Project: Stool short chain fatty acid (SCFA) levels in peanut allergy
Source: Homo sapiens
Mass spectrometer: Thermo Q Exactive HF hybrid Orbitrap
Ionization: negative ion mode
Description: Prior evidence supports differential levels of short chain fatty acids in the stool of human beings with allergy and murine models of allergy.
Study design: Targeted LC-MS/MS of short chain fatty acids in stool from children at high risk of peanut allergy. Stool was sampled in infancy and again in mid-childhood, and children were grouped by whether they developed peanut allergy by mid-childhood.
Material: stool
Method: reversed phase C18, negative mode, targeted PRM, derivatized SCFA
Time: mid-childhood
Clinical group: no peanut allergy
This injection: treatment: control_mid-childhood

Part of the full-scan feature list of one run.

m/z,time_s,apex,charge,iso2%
348.1678,321,1.4e4,-,-
235.9898,321,1.2e4,-,-
353.2023,321,1.1e4,-,-
390.1157,321,8.4e3,-,-
174.9960,321,7.0e3,-,-
159.8684,321,5.3e3,-,-
390.9015,321,4.4e3,-,-
221.8001,321,4.4e3,-,-
194.9459,321,5.0e3,-,-
458.1031,321,4.9e3,-,-
267.0462,321,3.8e3,-,-
311.8335,321,3.8e3,-,-
166.9259,321,9.7e3,-,-
248.9092,321,5.3e3,-,-
283.9541,321,5.2e3,-,-
280.9193,321,3.8e3,-,-
347.9421,321,3.8e3,-,-
344.1100,322,9.6e3,-,-
393.8495,322,4.9e3,-,-
171.8312,322,4.8e3,-,-
196.8941,322,4.3e3,-,-
350.1835,322,1.5e4,-,-
213.0222,322,4.4e3,-,-
287.9129,322,4.2e3,-,-
303.9319,322,4.0e3,-,-
462.8790,322,4.0e3,-,-
365.0037,322,7.2e3,-,-
315.8637,322,6.0e3,-,-
367.0014,322,4.9e3,-,-
342.9475,322,4.7e3,-,-
492.8056,322,4.7e3,-,-
286.9698,322,4.0e3,-,-
201.0763,322,3.8e3,-,-
263.8893,322,3.8e3,-,-
331.1088,323,1.4e4,-,-
304.0897,323,1.2e4,-,-
346.1157,323,9.7e3,-,-
238.0829,323,9.2e3,-,-
208.9731,323,3.9e3,-,-
218.9339,323,3.9e3,-,-
336.1006,323,9.3e3,-,-
160.9145,323,5.1e3,-,-
301.0709,323,4.9e3,-,-
323.9092,323,4.6e3,-,-
240.8705,323,4.2e3,-,-
162.9815,323,4.0e3,-,-
274.9603,323,3.8e3,-,-
283.0870,323,8.4e3,-,-
328.0900,323,7.1e3,-,-
401.1315,323,1.2e4,-,-
175.1159,323,7.1e3,-,-
436.8771,323,5.8e3,-,-
191.9305,324,5.8e3,-,-
333.0819,324,5.1e3,-,-
294.0733,324,5.1e3,-,-
186.0012,324,5.0e3,-,-
159.9643,324,3.8e3,-,-
226.9002,324,4.8e3,-,-
348.0118,324,4.8e3,-,-
179.0342,324,4.0e3,-,-
386.9441,324,1.5e4,-,-
388.9417,324,1.1e4,-,-
468.8968,324,5.5e3,-,-
276.9221,324,5.3e3,-,-
166.9070,324,4.2e3,-,-
373.9053,324,3.9e3,-,-
209.9185,324,5.6e3,-,-
354.8954,324,5.6e3,-,-
168.9230,324,4.7e3,-,-
240.1260,324,4.6e3,-,-
216.9090,324,4.1e3,-,-
223.7982,324,3.8e3,-,-
358.0407,325,2.4e4,-,-
291.0503,325,7.0e3,-,-
434.9756,325,4.2e3,-,-
410.8125,325,5.1e3,-,-
340.8861,325,4.8e3,-,-
464.8786,325,4.2e3,-,-
255.8816,325,3.8e3,-,-
326.0994,326,6.3e3,-,-
376.9037,326,5.2e3,-,-
389.8914,326,4.6e3,-,-
402.8986,326,4.3e3,-,-
257.8191,326,4.3e3,-,-
298.9406,326,4.0e3,-,-
223.0470,326,8.0e3,-,-
489.8710,326,4.6e3,-,-
333.9295,326,4.2e3,-,-
408.1025,326,5.3e3,-,-
438.8738,326,4.0e3,-,-
325.9064,326,4.0e3,-,-
166.9258,327,8.1e3,-,-
358.0351,327,5.6e3,-,-
340.1149,327,4.5e3,-,-
161.0447,327,4.4e3,-,-
222.9833,327,4.0e3,-,-
157.8715,327,9.8e3,-,-
286.9698,327,5.2e3,-,-
191.9298,327,4.6e3,-,-
210.9494,327,4.4e3,-,-
355.8615,327,3.9e3,-,-
180.9227,328,6.6e3,-,-
412.1627,328,5.8e3,-,-
211.0971,328,4.3e3,-,-
319.8876,328,4.8e3,-,-
226.9000,328,4.3e3,-,-
351.0948,328,4.3e3,-,-
249.9185,328,4.2e3,-,-
268.9070,328,4.1e3,-,-
207.0117,329,1.3e4,-,-
324.9535,329,6.1e3,-,-
433.8366,329,4.1e3,-,-
287.9126,329,4.1e3,-,-
368.9901,329,1.5e4,-,-
323.9641,329,6.7e3,-,-
263.8894,329,4.1e3,-,-
215.9261,329,3.9e3,-,-
225.0644,329,1.2e4,-,-
321.9662,329,1.1e4,-,-
436.9777,329,8.1e3,-,-
327.9211,329,7.8e3,-,-
322.0446,329,4.6e3,-,-
322.9560,329,2.4e4,-,-
262.0413,329,9.0e3,-,-
171.0191,329,5.5e3,-,-
322.0351,329,4.8e3,-,-
152.0455,329,4.2e3,-,-
316.8746,329,4.0e3,-,-
255.9217,330,5.9e3,-,-
442.8939,330,7.1e3,-,-
194.9459,330,4.7e3,-,-
237.1071,330,4.2e3,-,-
217.1077,330,3.9e3,-,-
154.0136,330,5.5e3,-,-
194.9880,330,4.4e3,-,-
356.8879,330,4.2e3,-,-
295.1128,330,4.2e3,-,-
206.0566,330,1.8e4,-,-
235.9901,330,1.1e4,-,-
174.9963,330,7.1e3,-,-
239.1285,330,5.5e3,-,-
207.9183,330,5.0e3,-,-
352.0732,330,5.0e3,-,-
298.8873,330,4.5e3,-,-
288.9531,330,4.0e3,-,-
390.8743,330,3.9e3,-,-
184.8953,330,3.8e3,-,-
173.0811,331,2.1e4,-,-
492.8056,331,4.6e3,-,-
350.0761,331,1.2e4,-,-
180.8125,331,5.3e3,-,-
464.8785,331,5.1e3,-,-
278.0183,331,4.4e3,-,-
213.8871,331,4.2e3,-,-
324.8822,332,5.7e3,-,-
155.9305,332,4.4e3,-,-
377.0951,332,4.3e3,-,-
280.9272,332,9.0e3,-,-
166.9258,332,6.3e3,-,-
290.8986,332,5.4e3,-,-
285.9268,332,3.8e3,-,-
218.9339,332,4.4e3,-,-
274.9602,332,4.0e3,-,-
277.9398,332,1.2e4,-,-
211.0971,332,4.6e3,-,-
328.8944,332,4.6e3,-,-
193.9260,332,3.9e3,-,-
279.9376,333,8.5e3,-,-
191.9305,333,4.9e3,-,-
318.8747,333,4.9e3,-,-
286.9697,333,4.1e3,-,-
181.0377,333,1.5e4,-,-
174.9959,333,7.5e3,-,-
392.9516,333,7.4e3,-,-
255.8815,333,5.1e3,-,-
194.9364,333,4.4e3,-,-
264.9093,333,4.2e3,-,-
324.9639,333,6.1e3,-,-
159.8858,333,4.8e3,-,-
373.9052,333,4.8e3,-,-
189.9204,334,5.9e3,-,-
180.9227,334,5.9e3,-,-
226.0465,334,4.4e3,-,-
224.8031,334,4.2e3,-,-
159.8684,334,4.8e3,-,-
402.8987,334,4.0e3,-,-
298.9403,334,3.9e3,-,-
191.9303,334,5.3e3,-,-
249.0320,334,4.3e3,-,-
295.0375,334,2.2e4,-,-
218.0147,334,1.3e4,-,-
279.1098,334,4.8e3,-,-
178.0250,335,7.5e3,-,-
225.0616,335,6.0e3,-,-
213.9820,335,4.1e3,-,-
166.9258,335,8.3e3,-,-
306.0706,335,5.1e3,-,-
186.0012,335,4.9e3,-,-
179.0342,335,4.3e3,-,-
352.0766,335,1.7e4,-,-
301.0790,335,4.2e3,-,-
231.8710,335,4.0e3,-,-
350.0760,335,2.8e4,-,-
236.0673,335,1.6e4,-,-
377.8439,335,4.5e3,-,-
413.0164,335,4.4e3,-,-
377.0949,336,9.8e3,-,-
310.0211,336,7.3e3,-,-
159.8858,336,5.2e3,-,-
154.9729,336,5.2e3,-,-
234.0518,336,4.9e3,-,-
287.9130,336,4.3e3,-,-
253.0594,336,4.4e3,-,-
336.8906,336,4.1e3,-,-
194.9880,336,3.9e3,-,-
388.0375,336,9.3e3,-,-
342.0319,336,6.9e3,-,-
180.0844,337,6.1e3,-,-
174.9970,337,6.0e3,-,-
340.1148,337,4.5e3,-,-
352.0767,337,9.2e3,-,-
201.0762,337,4.3e3,-,-
395.9085,337,4.3e3,-,-
239.1284,337,4.3e3,-,-
327.8593,337,4.0e3,-,-
263.8894,337,3.9e3,-,-
365.1134,338,1.3e4,-,-
392.1325,338,1.1e4,-,-
235.9913,338,9.5e3,-,-
429.0328,338,7.1e3,-,-
181.0162,338,4.6e3,-,-
208.9604,338,3.9e3,-,-
443.1297,338,2.1e4,-,-
427.0351,338,6.8e3,-,-
163.0391,338,4.0e3,-,-
198.0786,338,2.2e4,-,-
163.8964,339,5.6e3,-,-
253.1755,339,4.9e3,-,-
406.1006,339,4.9e3,-,-
211.0970,339,4.1e3,-,-
382.0868,339,1.8e4,-,-
319.8876,339,4.4e3,-,-
222.9832,340,4.6e3,-,-
346.1156,340,2.1e4,-,-
436.8770,340,6.4e3,-,-
207.9183,340,5.5e3,-,-
340.8860,340,4.4e3,-,-
187.0136,340,4.2e3,-,-
354.8954,340,4.0e3,-,-
284.9246,340,3.8e3,-,-
324.0949,340,1.6e4,-,-
273.0630,340,9.2e3,-,-
227.0380,340,7.9e3,-,-
180.9225,340,5.6e3,-,-
341.9055,340,4.2e3,-,-
159.1017,340,5.0e3,-,-
224.8031,340,5.0e3,-,-
180.8125,340,4.7e3,-,-
160.9145,340,4.5e3,-,-
462.8787,340,4.1e3,-,-
276.9220,340,3.9e3,-,-
215.0920,341,6.6e3,-,-
298.8873,341,5.2e3,-,-
320.8908,341,7.4e3,-,-
274.9602,341,5.3e3,-,-
384.1186,341,7.8e3,-,-
310.9728,341,7.5e3,-,-
320.8862,342,5.5e3,-,-
324.9425,342,5.2e3,-,-
213.9820,342,4.9e3,-,-
181.9166,342,5.2e3,-,-
492.8055,342,5.1e3,-,-
228.9025,342,1.2e4,-,-
235.9901,342,1.1e4,-,-
221.8001,342,7.6e3,-,-
296.8902,342,7.5e3,-,-
329.8384,342,7.5e3,-,-
489.8709,342,6.0e3,-,-
316.8871,343,7.1e3,-,-
272.8988,343,1.6e4,-,-
308.9161,343,1.3e4,-,-
400.9092,343,1.3e4,-,-
266.9100,343,1.2e4,-,-
201.9317,343,1.1e4,-,-
174.9141,343,8.7e3,-,-
477.9732,343,2.7e4,-,-
334.9113,343,1.9e4,-,-
450.0712,343,1.7e4,-,-
388.8912,343,8.1e3,-,-
172.9288,343,6.5e3,-,-
178.8146,344,2.0e4,-,-
399.9569,344,1.8e4,-,-
222.9106,344,1.1e4,-,-
230.8995,344,9.3e3,-,-
181.0802,344,2.0e4,-,-
273.0920,344,2.0e4,-,-
300.9318,344,1.9e4,-,-
340.0028,344,1.7e4,-,-
288.9365,344,1.3e4,-,-
233.1147,344,1.1e4,-,-
246.9361,344,1.1e4,-,-
228.9599,344,9.4e3,-,-
305.9935,344,2.5e4,-,-
291.9557,344,2.2e4,-,-
371.9827,344,1.8e4,-,-
366.9884,344,1.3e4,-,-
282.0730,344,1.2e4,-,-
297.0007,344,1.1e4,-,-
248.8997,344,1.1e4,-,-
317.9511,344,1.1e4,-,-
178.0582,344,8.9e3,-,-
232.0460,344,2.1e4,-,-
150.0186,345,2.1e4,-,-
411.0626,345,1.5e4,-,-
179.0645,345,1.5e4,-,-
448.0708,345,1.4e4,-,-
157.8715,345,9.5e3,-,-
275.0925,345,2.4e4,-,-
315.0117,345,2.1e4,-,-
295.9821,345,1.9e4,-,-
456.0731,345,1.7e4,-,-
228.9629,345,1.3e4,-,-
323.9376,345,1.2e4,-,-
430.1138,345,1.2e4,-,-
302.9746,345,1.1e4,-,-
208.9340,345,2.9e4,-,-
297.9617,345,2.9e4,-,-
292.0340,345,2.8e4,-,-
305.0032,345,2.5e4,-,-
433.1329,345,1.7e4,-,-
407.9905,345,1.5e4,-,-
327.1389,346,2.8e4,-,-
197.8111,346,2.4e4,-,-
196.3429,346,2.2e4,-,-
300.9764,346,2.0e4,-,-
154.9951,346,2.0e4,-,-
321.9412,346,1.4e4,-,-
293.9534,346,1.3e4,-,-
214.8786,346,1.2e4,-,-
292.0246,346,2.2e4,-,-
300.9965,346,2.1e4,-,-
266.0782,346,2.4e4,-,-
277.0941,346,2.4e4,-,-
329.1546,346,1.7e4,-,-
172.0971,346,1.3e4,-,-
453.0544,346,1.1e4,-,-
432.1390,346,9.2e3,-,-
394.8910,347,1.7e4,-,-
153.0628,347,1.7e4,-,-
178.0614,347,1.2e4,-,-
227.0381,347,1.2e4,-,-
392.0159,347,1.1e4,-,-
161.0347,347,2.4e4,-,-
402.0246,347,2.3e4,-,-
331.0917,347,2.2e4,-,-
456.0404,347,1.0e4,-,-
176.0457,347,9.9e3,-,-
383.0058,348,2.6e4,-,-
419.9617,348,2.0e4,-,-
389.1216,348,1.7e4,-,-
460.0523,348,1.5e4,-,-
220.9653,348,1.0e4,-,-
301.9842,348,9.9e3,-,-
174.9961,348,9.2e3,-,-
216.9367,348,8.7e3,-,-
382.0561,348,2.9e4,-,-
417.9640,348,2.6e4,-,-
296.0887,348,1.4e4,-,-
352.0763,348,1.0e4,-,-
248.8997,348,1.0e4,-,-
246.8862,348,9.9e3,-,-
188.8870,348,8.8e3,-,-
156.0656,348,7.6e3,-,-
181.0151,348,7.0e3,-,-
188.9068,348,1.7e4,-,-
401.1312,348,1.5e4,-,-
222.9106,348,1.3e4,-,-
450.9931,348,1.2e4,-,-
250.1447,348,1.1e4,-,-
450.0529,348,1.1e4,-,-
424.8181,348,1.0e4,-,-
156.8938,348,8.9e3,-,-
196.9462,348,1.7e4,-,-
282.9535,348,1.5e4,-,-
496.9987,348,1.3e4,-,-
162.0187,348,1.3e4,-,-
200.1658,348,1.1e4,-,-
197.1092,348,1.0e4,-,-
316.9060,348,1.0e4,-,-
257.9188,348,8.8e3,-,-
221.9024,348,8.6e3,-,-
396.0506,349,1.7e4,-,-
332.0558,349,1.5e4,-,-
339.9081,349,1.3e4,-,-
246.9650,349,1.1e4,-,-
174.9142,349,8.3e3,-,-
271.0646,349,8.1e3,-,-
218.9630,349,6.4e3,-,-
158.8921,349,6.3e3,-,-
292.9089,349,9.0e3,-,-
